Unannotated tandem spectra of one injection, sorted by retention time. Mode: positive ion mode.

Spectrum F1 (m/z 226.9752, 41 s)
90.977 418
109.101 134
113.964 999
123.082 95
131.974 493
151.113 107
163.940 154
167.072 90
181.953 88
209.157 87

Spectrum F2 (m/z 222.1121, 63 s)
113.964 416
119.049 272
141.959 315
155.975 884
156.982 408
159.969 380
177.956 593
178.125 277
200.972 999
222.116 624

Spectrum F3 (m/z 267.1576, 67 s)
81.071 82
99.045 215
209.118 123
216.891 510
220.909 85
234.902 371
244.886 999
245.889 201
249.152 97
267.157 813

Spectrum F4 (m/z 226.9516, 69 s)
90.977 999
109.102 161
127.113 64
151.113 115
158.966 119
163.942 167
200.922 121
203.940 109
209.156 121
218.932 115

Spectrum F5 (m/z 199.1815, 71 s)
100.076 355
125.003 397
128.951 999
140.047 385
146.961 665
155.977 297
158.961 318
177.957 284
194.944 287
199.180 453

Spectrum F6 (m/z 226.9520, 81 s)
90.977 999
109.102 163
158.965 142
163.942 155
181.051 64
186.959 64
200.920 64
203.941 112
209.156 62
218.932 115

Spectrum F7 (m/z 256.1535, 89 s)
84.961 40
140.068 999
232.931 44
234.955 108

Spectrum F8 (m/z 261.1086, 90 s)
84.024 122
84.067 100
90.978 264
91.112 105
149.025 598
205.124 214
237.910 203
261.112 999

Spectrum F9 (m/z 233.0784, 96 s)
84.961 77
99.988 198
113.965 51
117.999 209
176.940 60
193.932 82
206.981 67
210.953 55
211.944 159
233.078 999

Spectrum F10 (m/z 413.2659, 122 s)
187.785 47
189.017 84
270.230 56
301.145 219
304.876 55
409.804 54
413.265 999

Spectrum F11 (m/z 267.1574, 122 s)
81.071 65
162.801 70
195.125 66
197.140 57
201.873 65
209.119 87
216.893 260
234.904 117
244.889 409
267.161 999

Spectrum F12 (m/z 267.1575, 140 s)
209.120 87
216.893 67
220.908 89
231.141 77
232.252 64
234.904 74
244.889 322
249.150 73
250.154 69
267.161 999

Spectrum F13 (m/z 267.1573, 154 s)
99.045 76
107.087 67
109.066 76
111.081 69
125.061 92
209.120 108
220.908 67
244.890 232
249.150 70
267.156 999

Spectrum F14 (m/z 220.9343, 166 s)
90.977 999
91.055 139
119.049 334
135.045 112
163.039 222
163.077 161
175.027 493
178.123 422
193.039 244
198.021 161

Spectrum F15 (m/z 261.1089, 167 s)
84.961 41
90.977 341
149.025 235
157.019 89
175.028 999
193.038 503
198.047 274
205.125 77
216.057 51
261.107 349

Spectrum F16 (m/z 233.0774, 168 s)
84.961 33
88.023 27
99.988 136
117.998 151
118.087 35
136.009 28
193.932 28
206.980 79
211.943 80
233.077 999

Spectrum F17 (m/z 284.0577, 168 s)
187.005 104
225.021 77
243.031 84
261.042 999
262.045 178
279.053 54

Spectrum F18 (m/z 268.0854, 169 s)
227.059 351
245.046 73
245.069 999
246.077 118
263.080 549

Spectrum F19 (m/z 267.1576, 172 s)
105.035 62
171.035 49
209.120 75
227.059 387
244.888 82
245.048 83
245.069 999
263.080 509
264.087 67
267.157 669

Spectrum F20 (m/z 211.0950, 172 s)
88.077 92
91.055 395
99.045 156
105.034 601
106.038 63
109.066 107
135.118 56
149.060 999
150.065 109
211.097 159

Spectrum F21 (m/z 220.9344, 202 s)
90.977 999
91.055 116
111.969 60
119.049 322
135.045 54
157.975 65
163.041 128
163.077 60
174.987 122
178.122 321

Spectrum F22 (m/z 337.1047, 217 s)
76.004 26
149.072 103
255.092 50
273.105 163
274.110 35
291.112 217
296.154 47
302.182 30
337.104 999

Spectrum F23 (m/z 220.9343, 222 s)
90.977 999
91.055 59
119.049 364
135.045 108
139.964 64
157.976 69
163.041 188
163.076 64
174.986 56
178.125 378

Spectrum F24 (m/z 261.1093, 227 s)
90.977 492
116.055 52
149.025 247
175.029 71
203.072 54
261.113 999

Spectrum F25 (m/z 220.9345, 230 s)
90.977 999
91.055 120
119.050 343
135.046 119
163.041 228
163.077 156
174.986 64
178.122 417
198.004 51
198.020 64

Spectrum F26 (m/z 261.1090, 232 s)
79.056 60
90.977 999
96.135 58
116.054 131
121.029 81
149.025 454
158.878 71

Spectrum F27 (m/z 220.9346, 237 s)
90.977 999
91.055 68
111.970 115
119.049 336
119.087 54
135.045 61
139.964 117
163.041 136
163.077 71
178.122 446

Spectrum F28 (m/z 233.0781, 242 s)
88.023 214
99.987 366
113.965 68
117.999 246
118.087 79
188.971 85
193.133 56
193.931 78
206.980 114
233.078 999

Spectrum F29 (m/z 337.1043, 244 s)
99.046 25
133.056 26
140.069 29
149.073 101
296.153 31
337.104 999

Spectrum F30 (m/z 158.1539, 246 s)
90.978 116
102.093 328
106.992 79
113.965 265
125.004 200
128.953 215
131.974 129
135.947 99
146.963 134
158.156 999

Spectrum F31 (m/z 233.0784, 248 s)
95.050 58
99.988 340
117.999 291
118.087 94
193.133 60
193.932 112
206.981 207
211.943 108
229.997 74
233.078 999

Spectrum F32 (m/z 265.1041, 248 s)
120.954 579
123.082 999
181.088 687
219.092 729
237.103 687

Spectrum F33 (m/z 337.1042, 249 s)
140.069 24
145.840 20
149.072 106
162.967 17
181.155 18
255.313 24
255.985 20
258.052 19
296.157 29
337.104 999

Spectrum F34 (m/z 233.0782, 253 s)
95.051 56
99.988 492
101.920 47
117.999 253
118.087 81
136.009 78
193.932 76
206.981 70
211.943 85
233.078 999

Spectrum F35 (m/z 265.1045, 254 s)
81.071 666
95.050 731
95.086 860
99.045 999
110.935 621
128.954 750
161.098 627
204.801 592
247.135 750
249.150 779

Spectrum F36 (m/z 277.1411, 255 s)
80.949 247
90.978 94
91.055 56
121.102 48
149.023 999
175.150 51
213.925 70
219.059 108
260.212 59
277.145 601

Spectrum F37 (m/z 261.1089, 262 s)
90.977 846
116.054 92
149.025 392
258.856 60
261.108 999

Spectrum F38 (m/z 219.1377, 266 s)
90.977 999
163.077 96
172.955 108
205.125 160
219.138 914

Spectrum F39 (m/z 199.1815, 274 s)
95.050 196
100.076 543
125.003 313
128.951 999
135.946 325
140.047 377
146.961 678
153.958 195
158.964 422
199.181 615

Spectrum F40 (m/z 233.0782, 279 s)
88.023 122
99.987 372
117.999 327
154.973 52
174.129 80
193.932 211
206.980 161
211.987 76
215.095 60
233.078 999

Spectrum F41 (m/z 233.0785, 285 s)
88.023 75
99.988 333
117.999 316
118.088 65
188.970 59
193.134 87
206.981 117
211.942 60
211.987 69
233.078 999

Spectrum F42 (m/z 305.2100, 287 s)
90.977 999
95.087 275
109.103 112
123.082 65
123.118 99
217.162 79
259.209 118
261.189 346
269.193 80
287.204 398

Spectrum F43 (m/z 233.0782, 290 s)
88.023 137
95.050 63
99.988 273
117.999 131
118.087 69
136.009 80
193.134 87
206.981 71
211.943 100
233.078 999

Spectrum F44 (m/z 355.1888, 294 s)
90.977 659
163.077 126
164.084 143
191.108 144
220.935 572
285.115 132
299.128 511
308.900 501
309.903 138
355.188 999

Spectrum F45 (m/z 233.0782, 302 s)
88.023 284
95.086 70
99.988 136
117.999 99
140.101 66
161.062 87
193.133 96
206.981 68
210.901 63
233.078 999

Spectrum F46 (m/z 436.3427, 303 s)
127.158 58
136.156 50
149.023 999
150.028 105
167.036 123
169.140 67
312.306 74
348.413 57
365.852 70

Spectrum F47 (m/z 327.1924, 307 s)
81.071 43
83.087 39
89.061 35
95.017 37
95.087 42
97.102 50
99.081 30
109.102 30
123.118 33
327.192 999

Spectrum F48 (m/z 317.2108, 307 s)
81.071 50
95.087 43
109.102 41
165.056 47
221.120 46
271.210 120
273.185 68
299.205 51
301.185 60
317.215 999

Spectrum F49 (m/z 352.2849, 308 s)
80.949 166
90.978 71
93.071 64
124.089 195
127.077 89
148.088 96
230.140 787
289.216 999
290.225 209
311.199 68

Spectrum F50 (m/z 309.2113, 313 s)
81.071 135
98.985 430
107.087 123
109.103 128
165.091 306
193.122 999
194.126 186
245.193 110
291.200 424
292.202 108

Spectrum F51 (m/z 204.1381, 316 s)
90.949 48
113.964 795
121.102 36
131.974 422
148.088 34
149.023 162
154.990 79
204.138 999

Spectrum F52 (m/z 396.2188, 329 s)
121.065 42
309.151 46
333.151 56
335.166 317
336.169 68
337.182 999
338.185 261
353.177 69
355.193 783
356.196 240

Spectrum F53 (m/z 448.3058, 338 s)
145.065 353
201.127 999
202.131 191
257.190 173
273.148 221
301.143 214
319.154 575
320.157 134
375.216 694
376.220 207

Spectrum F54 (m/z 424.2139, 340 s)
333.151 69
335.167 345
336.168 89
337.182 999
338.185 264
339.187 44
353.176 80
355.193 958
356.196 249
378.208 53

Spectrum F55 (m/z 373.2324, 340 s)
90.976 498
327.227 999
328.230 242
373.233 223

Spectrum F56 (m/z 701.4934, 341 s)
90.977 470
327.227 999
328.230 243
373.232 950
374.235 232

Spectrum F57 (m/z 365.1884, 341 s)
279.105 126
281.120 207
299.130 299
301.146 866
302.154 194
303.146 163
319.156 999
320.159 223
321.158 138
337.174 102

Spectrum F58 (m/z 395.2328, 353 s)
173.011 308
174.990 381
177.008 277
189.006 646
303.228 340
313.167 331
331.178 771
349.195 600
349.241 999
350.245 273

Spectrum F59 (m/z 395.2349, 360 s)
173.012 200
174.992 152
189.008 445
303.233 157
309.156 157
331.185 478
349.194 387
349.240 999
350.242 344
355.197 175

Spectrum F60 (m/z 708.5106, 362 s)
383.140 212
439.204 488
495.266 999
496.269 360
551.329 451
552.331 214
607.391 394
608.394 270
663.455 345
664.458 214

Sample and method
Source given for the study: drinking fountain
MS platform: Q Exactive
Preparation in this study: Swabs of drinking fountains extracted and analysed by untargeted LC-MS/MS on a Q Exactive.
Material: drinking fountain swab
Setting: public drinking fountain
Data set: Wide MS Course Human Habitat Group 5
